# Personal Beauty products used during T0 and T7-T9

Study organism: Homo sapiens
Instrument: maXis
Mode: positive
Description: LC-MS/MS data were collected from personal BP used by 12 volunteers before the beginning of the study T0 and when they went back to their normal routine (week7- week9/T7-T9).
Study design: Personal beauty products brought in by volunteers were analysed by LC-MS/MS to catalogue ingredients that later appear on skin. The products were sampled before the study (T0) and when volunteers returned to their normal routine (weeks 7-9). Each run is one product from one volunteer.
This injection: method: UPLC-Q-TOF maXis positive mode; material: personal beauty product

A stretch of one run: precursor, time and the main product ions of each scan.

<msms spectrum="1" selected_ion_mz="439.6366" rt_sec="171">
<mz>421.435 420.224 416.219 401.149 391.150 390.116 384.748 345.694 341.162 340.685 340.180 329.127 327.200 309.027 307.109 305.180 287.149 210.011 201.905 185.128 131.067 127.079</mz>
<height>33 27 27 25 25 32 35 26 28 47 100 29 36 26 36 30 28 25 28 35 28 23</height>
</msms>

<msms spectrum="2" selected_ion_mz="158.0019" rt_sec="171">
<mz>158.004 143.072 141.959 140.952 139.112 139.037 139.014 138.997 128.966 125.003 116.973 111.082 106.990 98.033 98.017</mz>
<height>78 44 48 51 41 42 51 35 36 65 66 38 100 23 56</height>
</msms>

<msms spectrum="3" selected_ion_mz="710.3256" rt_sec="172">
<mz>696.242 694.292 693.307 634.657 629.524 615.341 614.348 613.450 613.341 609.397 609.385 608.390 504.932 496.400 469.107 440.965 385.688 382.085 322.392 228.983 218.117 133.098</mz>
<height>6 6 6 7 6 14 39 6 100 6 5 6 5 5 7 5 7 6 6 7 8 7</height>
</msms>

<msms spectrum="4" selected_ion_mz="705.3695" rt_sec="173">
<mz>688.318 677.972 665.519 653.114 638.027 614.131 609.388 608.381 592.369 588.968 556.401 537.147 509.198 459.279 442.055 423.090 394.791 381.883 238.082 233.078 177.108 176.111</mz>
<height>26 31 34 27 27 32 45 100 26 31 31 27 26 32 30 26 30 32 35 54 26 28</height>
</msms>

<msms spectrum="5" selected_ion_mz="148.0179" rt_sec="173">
<mz>148.017 140.959 130.006 124.999 107.046 105.031 96.030</mz>
<height>100 17 93 39 22 36 38</height>
</msms>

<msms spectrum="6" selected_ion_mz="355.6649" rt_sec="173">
<mz>340.208 339.263 339.135 338.136 335.240 333.212 333.183 333.146 321.123 319.181 318.162 307.163 303.173 290.904 275.149 261.094 253.885 232.122 214.896 185.077 182.004 124.983</mz>
<height>47 40 67 43 58 44 64 40 43 88 90 81 65 69 51 67 81 85 57 78 100 60</height>
</msms>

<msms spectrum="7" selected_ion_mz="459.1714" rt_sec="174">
<mz>420.652 414.174 413.662 413.207 413.162 411.148 410.651 410.158 402.149 392.655 363.076 362.693 362.191 359.709 352.103 351.202 348.158 257.139 250.944 217.090 166.095 144.075</mz>
<height>16 21 33 20 64 19 25 28 18 18 25 44 100 18 17 17 16 17 18 16 17 20</height>
</msms>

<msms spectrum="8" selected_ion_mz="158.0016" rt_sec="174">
<mz>158.002 156.142 140.956 140.073 139.957 134.990 130.888 125.002 122.977 116.974 112.973 106.990 101.104 97.966 96.032</mz>
<height>100 43 54 36 37 57 53 43 50 48 67 77 9 45 68</height>
</msms>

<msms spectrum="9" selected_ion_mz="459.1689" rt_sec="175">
<mz>438.880 414.170 413.663 413.157 410.665 410.153 403.138 401.177 393.189 382.863 363.189 362.692 362.190 360.214 359.711 359.180 351.203 277.098 263.964 217.111 176.980 133.082</mz>
<height>11 16 12 38 13 15 10 11 10 10 10 26 100 18 32 10 20 11 9 16 14 11</height>
</msms>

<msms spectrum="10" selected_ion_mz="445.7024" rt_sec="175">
<mz>431.650 429.291 426.298 387.111 365.045 360.154 359.705 357.237 349.173 342.971 341.956 340.205 313.203 313.027 284.102 214.925 214.110 203.074 189.104 179.025 164.807 155.095</mz>
<height>48 42 31 44 28 32 31 56 29 35 33 100 85 41 33 34 33 45 47 49 29 45</height>
</msms>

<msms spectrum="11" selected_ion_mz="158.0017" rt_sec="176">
<mz>147.049 141.004 127.009 125.003 116.011 106.993 98.990 98.956 97.970 90.974</mz>
<height>57 42 47 85 33 100 53 30 36 31</height>
</msms>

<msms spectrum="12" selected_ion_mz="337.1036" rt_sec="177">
<mz>337.101 335.236 335.174 335.141 318.197 314.157 314.129 305.187 278.006 273.016 270.895 267.168 264.125 259.087 243.086 226.074 220.082 201.990 188.104 139.013</mz>
<height>100 31 28 43 37 26 39 37 21 33 27 35 35 21 34 45 24 29 56 40</height>
</msms>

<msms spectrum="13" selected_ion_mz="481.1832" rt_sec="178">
<mz>478.184 442.146 440.722 436.172 435.952 435.677 435.177 434.165 432.155 392.679 392.185 386.192 385.205 384.705 384.204 382.223 381.728 373.210 352.084 252.088 210.111 166.090</mz>
<height>17 19 22 16 18 45 67 23 32 20 19 17 22 52 100 36 100 27 20 18 18 17</height>
</msms>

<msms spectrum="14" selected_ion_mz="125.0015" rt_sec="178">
<mz>106.992 106.005 104.039 84.960</mz>
<height>59 52 100 71</height>
</msms>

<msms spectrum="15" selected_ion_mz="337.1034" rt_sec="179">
<mz>337.104 335.138 322.242 319.312 319.283 309.142 308.139 307.142 298.126 297.179 295.164 291.124 254.141 229.076 225.961 221.036 217.111 216.800 210.074 193.119 177.020</mz>
<height>100 34 27 7 17 39 31 22 24 24 36 29 33 9 24 12 34 4 27 25 14</height>
</msms>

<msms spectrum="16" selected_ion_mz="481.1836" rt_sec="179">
<mz>435.181 433.166 432.165 423.682 423.245 422.206 392.190 385.356 385.211 384.703 384.200 382.227 381.728 381.193 365.151 362.319 323.693 221.136 196.091 144.077 143.034 89.058</mz>
<height>33 25 66 21 22 22 22 25 33 93 100 42 54 21 21 21 20 20 28 22 24 20</height>
</msms>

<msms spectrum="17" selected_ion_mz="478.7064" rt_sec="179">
<mz>432.160 429.682 428.253 428.212 401.264 385.204 384.700 384.204 382.734 382.703 381.726 381.188 379.753 379.245 373.217 371.232 352.088 324.118 301.075 243.055 177.097 124.080</mz>
<height>26 39 26 25 24 27 44 100 30 25 72 25 29 51 27 31 25 33 27 24 29 31</height>
</msms>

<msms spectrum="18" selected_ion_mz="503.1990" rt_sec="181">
<mz>457.684 457.189 455.190 454.678 454.174 444.704 443.678 407.226 406.718 406.283 406.215 404.734 404.240 403.742 403.673 400.170 395.223 393.181 276.153 196.089 166.095 144.077</mz>
<height>17 45 21 19 20 12 12 66 60 17 100 15 26 43 12 12 21 12 13 14 13 11</height>
</msms>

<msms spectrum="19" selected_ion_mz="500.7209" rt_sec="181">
<mz>454.673 454.175 451.705 407.219 406.720 406.214 404.241 403.739 401.263 395.726 395.225 393.753 393.244 307.149 231.187 210.111 207.054 189.042 188.104 177.111 174.070 166.090</mz>
<height>22 23 23 16 43 96 57 100 37 17 15 18 16 17 17 15 16 17 33 22 23 29</height>
</msms>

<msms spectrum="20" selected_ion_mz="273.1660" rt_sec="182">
<mz>257.250 255.229 255.169 243.992 236.942 227.967 217.084 213.163 198.135 167.986 161.127 140.070 107.064</mz>
<height>51 47 32 47 36 70 31 39 53 50 43 100 58</height>
</msms>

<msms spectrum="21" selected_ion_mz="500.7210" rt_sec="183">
<mz>454.697 454.173 453.179 450.276 443.191 414.772 414.200 407.212 406.719 406.213 405.250 404.250 403.741 401.258 395.232 392.742 384.268 221.142 177.111 166.087 133.080 102.070</mz>
<height>27 66 23 24 25 25 43 37 69 87 27 56 100 37 25 23 29 23 27 31 23 26</height>
</msms>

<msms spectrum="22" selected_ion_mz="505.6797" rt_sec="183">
<mz>487.186 458.821 457.677 457.181 456.172 455.179 454.674 454.179 451.306 445.212 425.038 414.728 414.218 407.717 407.215 406.717 406.217 392.763 386.200 311.786 309.096 133.085</mz>
<height>24 25 58 82 27 30 36 28 29 35 24 27 31 26 29 25 100 26 31 29 40 24</height>
</msms>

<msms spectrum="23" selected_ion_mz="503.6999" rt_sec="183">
<mz>487.263 484.981 458.689 458.181 457.677 457.183 455.678 454.180 414.754 407.224 406.714 406.289 406.213 405.196 403.741 381.258 232.128 206.936 177.113 166.085 133.087 89.058</mz>
<height>25 23 26 22 42 48 21 34 23 40 61 22 100 22 39 23 26 21 23 27 29 23</height>
</msms>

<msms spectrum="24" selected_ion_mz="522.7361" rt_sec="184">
<mz>496.028 474.708 473.707 472.256 465.207 433.205 428.735 428.266 428.229 426.757 426.256 425.751 423.774 423.270 416.357 265.161 210.121 199.127 189.040 177.113 166.095 133.080</mz>
<height>20 19 20 19 25 19 60 19 100 32 55 82 29 46 22 26 19 24 19 24 19 26</height>
</msms>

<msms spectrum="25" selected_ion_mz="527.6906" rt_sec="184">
<mz>516.216 507.495 480.195 479.704 479.201 476.690 470.193 437.298 434.231 433.734 433.221 429.220 428.916 428.730 428.230 426.733 383.742 325.057 301.030 287.169 275.152 251.080</mz>
<height>19 16 20 24 41 47 16 13 15 14 13 20 16 87 100 15 16 13 13 16 17 14</height>
</msms>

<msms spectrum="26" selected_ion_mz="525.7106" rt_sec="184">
<mz>486.190 479.704 479.199 476.699 476.203 436.721 429.230 428.732 428.227 426.255 425.752 419.214 417.234 396.135 374.083 339.666 310.153 290.063 236.037 215.062 203.054 112.045</mz>
<height>15 21 44 14 24 13 37 81 100 23 31 19 27 12 12 17 12 14 16 14 13 16</height>
</msms>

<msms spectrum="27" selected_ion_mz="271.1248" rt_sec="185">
<mz>271.124 248.009 247.226 235.115 229.211 225.088 211.208 192.873 184.077 183.089 183.070 169.032 143.067 141.065 137.968 97.992 97.028</mz>
<height>43 45 26 33 53 100 9 28 49 61 45 22 31 44 41 50 54</height>
</msms>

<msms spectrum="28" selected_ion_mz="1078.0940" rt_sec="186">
<mz>985.499 944.849 894.138 837.531 789.984 772.823 767.103 764.742 696.909 659.358 570.017 507.043 490.826 422.730 323.110 161.182 160.202 158.086 157.084 157.050 154.094 143.827</mz>
<height>14 9 14 8 8 8 11 13 12 10 8 9 11 11 11 9 8 11 100 13 15 13</height>
</msms>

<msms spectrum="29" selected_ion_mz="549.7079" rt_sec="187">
<mz>541.006 531.489 526.996 519.047 519.002 502.216 501.708 501.210 499.215 498.196 467.279 467.223 451.759 451.254 450.757 450.244 428.217 415.988 346.060 257.046 156.050 117.961</mz>
<height>33 33 78 33 30 33 59 100 49 31 38 36 35 74 36 54 31 32 29 30 35 34</height>
</msms>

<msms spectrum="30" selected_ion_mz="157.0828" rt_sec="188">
<mz>157.083 116.974 113.001</mz>
<height>100 11 12</height>
</msms>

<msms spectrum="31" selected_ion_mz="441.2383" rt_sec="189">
<mz>401.754 396.224 395.732 395.234 395.229 392.747 384.739 370.742 357.176 347.144 298.796 295.776 276.149 243.145 233.068 210.149 177.113 167.042 124.082 92.940 89.057 80.056</mz>
<height>44 27 31 34 21 100 21 21 23 22 24 32 21 53 21 24 38 24 21 25 39 39</height>
</msms>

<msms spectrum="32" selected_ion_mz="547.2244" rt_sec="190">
<mz>527.492 518.124 509.696 501.213 498.211 481.250 470.975 468.698 468.289 459.290 458.788 451.754 451.238 450.751 450.289 450.241 448.265 447.765 277.145 196.086 144.073 133.085</mz>
<height>38 25 33 100 42 25 25 33 25 27 26 25 52 28 27 76 44 44 26 39 26 44</height>
</msms>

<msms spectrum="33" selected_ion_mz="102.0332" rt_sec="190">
<mz>99.531 97.051 88.024 79.516</mz>
<height>100 70 57 53</height>
</msms>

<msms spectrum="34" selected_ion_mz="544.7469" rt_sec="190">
<mz>500.501 498.204 497.743 496.237 493.702 450.751 450.242 449.265 448.277 447.764 445.284 444.931 439.250 277.098 236.064 218.096 188.099 155.095 144.075 133.086 102.068 89.060</mz>
<height>33 23 28 45 28 25 100 29 23 58 42 30 31 26 24 28 26 24 26 26 25 22</height>
</msms>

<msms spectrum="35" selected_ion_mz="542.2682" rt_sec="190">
<mz>507.495 506.166 502.785 498.488 462.256 451.279 447.769 445.791 445.271 443.184 379.161 342.883 341.236 334.058 321.928 318.183 308.964 295.934 259.084 246.917 144.075 89.058</mz>
<height>43 42 44 35 39 59 100 43 40 33 35 34 34 39 37 32 33 32 35 35 46 39</height>
</msms>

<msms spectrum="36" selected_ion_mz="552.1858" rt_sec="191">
<mz>549.226 540.997 527.985 526.992 512.735 507.772 506.684 502.215 501.712 501.204 469.778 427.875 418.929 363.107 336.052 250.906 186.117 177.110 174.078 133.973 133.085 115.966</mz>
<height>53 46 48 46 40 53 49 39 36 82 100 37 39 35 47 39 51 46 48 35 38 49</height>
</msms>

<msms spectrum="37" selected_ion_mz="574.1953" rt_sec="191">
<mz>574.196 571.673 571.190 547.169 540.502 531.513 528.187 524.220 523.729 523.305 523.268 523.223 513.244 494.290 480.731 408.151 366.140 334.105 296.129 249.043 233.078 189.005</mz>
<height>55 24 26 28 23 26 31 31 34 23 23 100 23 28 23 25 23 24 38 27 30 27</height>
</msms>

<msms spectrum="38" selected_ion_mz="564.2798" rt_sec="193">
<mz>517.744 516.804 503.321 483.778 483.283 481.288 480.788 472.797 472.302 472.265 470.284 469.773 451.273 451.049 441.011 279.021 205.002 179.031 168.110 162.039 149.062 133.085</mz>
<height>42 42 52 48 58 44 42 48 45 48 41 100 50 42 44 43 42 63 45 62 42 57</height>
</msms>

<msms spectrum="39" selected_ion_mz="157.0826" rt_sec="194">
<mz>157.081 126.041 97.990</mz>
<height>100 18 2</height>
</msms>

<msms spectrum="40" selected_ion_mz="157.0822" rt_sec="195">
<mz>157.084 140.000 134.054 134.022 126.048 125.000 106.986</mz>
<height>100 9 17 17 16 13 13</height>
</msms>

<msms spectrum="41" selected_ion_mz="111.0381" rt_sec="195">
<mz>108.015 101.036 99.097 99.009 98.895 97.030 88.023 79.015</mz>
<height>100 43 28 85 65 100 28 98</height>
</msms>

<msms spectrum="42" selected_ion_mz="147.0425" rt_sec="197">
<mz>147.044 133.016 130.013 123.965 114.043 103.056 101.062 88.953</mz>
<height>100 7 12 6 12 4 10 6</height>
</msms>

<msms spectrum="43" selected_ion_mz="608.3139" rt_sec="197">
<mz>562.261 561.775 531.394 525.822 517.716 516.265 515.297 514.307 513.803 513.725 513.225 511.313 509.296 494.294 446.803 436.197 431.117 353.130 178.111 177.114 175.094 133.080</mz>
<height>51 41 41 41 42 62 43 47 43 44 40 100 40 47 53 50 44 41 39 52 44 42</height>
</msms>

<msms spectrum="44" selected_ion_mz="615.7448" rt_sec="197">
<mz>596.324 596.193 583.989 569.300 568.247 567.760 567.300 567.260 565.734 565.242 556.251 524.856 517.280 516.785 516.279 473.712 379.118 353.686 227.062 216.903 208.822 179.049</mz>
<height>47 27 26 29 22 42 38 100 28 26 30 22 48 49 64 34 24 35 22 28 23 31</height>
</msms>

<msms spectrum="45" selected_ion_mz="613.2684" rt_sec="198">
<mz>611.252 568.764 567.712 567.255 564.751 564.247 562.768 535.802 534.354 533.840 516.773 516.293 516.288 514.310 513.761 437.202 419.271 345.243 302.097 298.109 179.023 133.087</mz>
<height>34 36 47 56 32 71 33 45 45 32 85 100 31 36 37 31 41 34 34 46 42 47</height>
</msms>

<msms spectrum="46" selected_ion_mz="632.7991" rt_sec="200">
<mz>586.284 573.820 555.862 538.973 538.294 538.194 536.320 535.837 535.824 535.811 533.840 533.341 524.824 509.611 436.201 360.086 309.226 210.117 200.127 188.099 133.087 124.084</mz>
<height>34 39 34 39 100 28 67 51 30 32 49 74 31 28 29 28 31 34 28 34 30 35</height>
</msms>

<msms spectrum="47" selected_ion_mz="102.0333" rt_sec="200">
<mz>99.531 90.527 88.024</mz>
<height>84 100 57</height>
</msms>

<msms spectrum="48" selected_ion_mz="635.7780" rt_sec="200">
<mz>590.256 587.777 570.449 554.260 539.329 539.294 539.200 538.797 538.302 537.327 536.822 536.312 536.221 535.818 337.110 310.209 309.215 301.200 188.113 173.046 166.093 76.065</mz>
<height>34 35 38 32 37 46 35 36 100 35 43 59 45 46 38 33 36 33 47 40 36 43</height>
</msms>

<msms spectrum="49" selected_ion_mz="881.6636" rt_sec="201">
<mz>736.544 735.528 654.375 611.403 597.442 596.447 595.442 592.430 449.819 449.317 428.239 343.190 311.220 310.218 309.215 306.700 306.217 251.207 243.242 206.150 184.196 184.170</mz>
<height>3 4 3 3 7 19 58 5 6 4 4 4 3 21 100 3 3 18 6 15 3 9</height>
</msms>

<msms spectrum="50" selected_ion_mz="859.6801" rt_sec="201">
<mz>767.031 611.415 607.141 595.451 575.468 574.460 573.453 551.656 454.747 449.830 413.252 361.155 324.133 309.214 289.223 288.233 287.233 251.209 240.123 185.170 184.170 184.096</mz>
<height>8 6 10 7 6 32 46 10 10 7 7 7 6 17 8 12 38 6 7 16 100 7</height>
</msms>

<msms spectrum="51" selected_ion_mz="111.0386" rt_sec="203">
<mz>99.018 95.954</mz>
<height>100 91</height>
</msms>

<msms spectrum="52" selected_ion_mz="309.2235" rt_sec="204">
<mz>309.227 285.115 258.096 256.859 234.169 233.177 227.023 217.146 207.057 196.984 188.773 184.171 175.134 161.054 129.050 119.002 118.095 117.091 116.078 115.074 99.079 95.083</mz>
<height>100 17 13 14 19 16 13 15 19 14 13 16 37 17 14 16 17 61 17 32 18 13</height>
</msms>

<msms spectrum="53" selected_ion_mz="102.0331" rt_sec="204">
<mz>100.029 97.028 89.032 88.023 79.013</mz>
<height>41 37 66 100 20</height>
</msms>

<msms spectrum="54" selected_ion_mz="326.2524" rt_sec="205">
<mz>312.770 311.222 311.134 310.227 309.803 309.264 309.227 309.149 308.084 304.941 285.108 274.072 233.173 228.127 224.997 175.133 153.089 118.091 117.091 115.074 100.137 99.075</mz>
<height>6 13 6 24 10 6 100 6 11 7 9 9 13 13 10 25 8 14 44 17 10 12</height>
</msms>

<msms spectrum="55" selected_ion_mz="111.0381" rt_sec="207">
<mz>99.009 93.049 88.022 87.003 78.001</mz>
<height>51 40 93 100 43</height>
</msms>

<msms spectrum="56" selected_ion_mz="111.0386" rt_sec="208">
<mz>99.012 97.027 96.006 93.003 88.066 88.022 87.003</mz>
<height>100 75 50 40 13 61 58</height>
</msms>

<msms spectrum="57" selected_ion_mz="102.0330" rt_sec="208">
<mz>100.027 97.047 97.026 93.970 89.022 88.021 79.098 79.035 79.016</mz>
<height>21 10 26 8 35 100 8 29 71</height>
</msms>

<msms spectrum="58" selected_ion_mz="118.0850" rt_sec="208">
<mz>118.086 107.066 100.019 98.984</mz>
<height>100 17 21 15</height>
</msms>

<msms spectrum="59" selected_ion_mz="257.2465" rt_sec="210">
<mz>257.249 239.156 194.955 179.116 170.994</mz>
<height>100 40 15 53 51</height>
</msms>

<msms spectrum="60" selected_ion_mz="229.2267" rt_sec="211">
<mz>229.227 220.068 213.177 211.061 208.989 208.231 207.142 206.850 188.051 185.206 185.168 184.169 173.989 170.020 151.034 148.989 127.113 123.965 103.121 95.019</mz>
<height>100 2 2 2 3 2 3 3 2 2 5 58 3 2 3 4 2 2 3 3</height>
</msms>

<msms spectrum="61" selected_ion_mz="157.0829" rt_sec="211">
<mz>157.084 139.960 139.180 139.119 137.902 129.067</mz>
<height>100 25 5 34 3 29</height>
</msms>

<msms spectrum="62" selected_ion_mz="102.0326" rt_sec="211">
<mz>97.028 91.027 88.023 85.938 84.956 79.020</mz>
<height>66 51 100 22 42 54</height>
</msms>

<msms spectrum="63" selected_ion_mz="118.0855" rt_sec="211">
<mz>118.086 101.931</mz>
<height>100 21</height>
</msms>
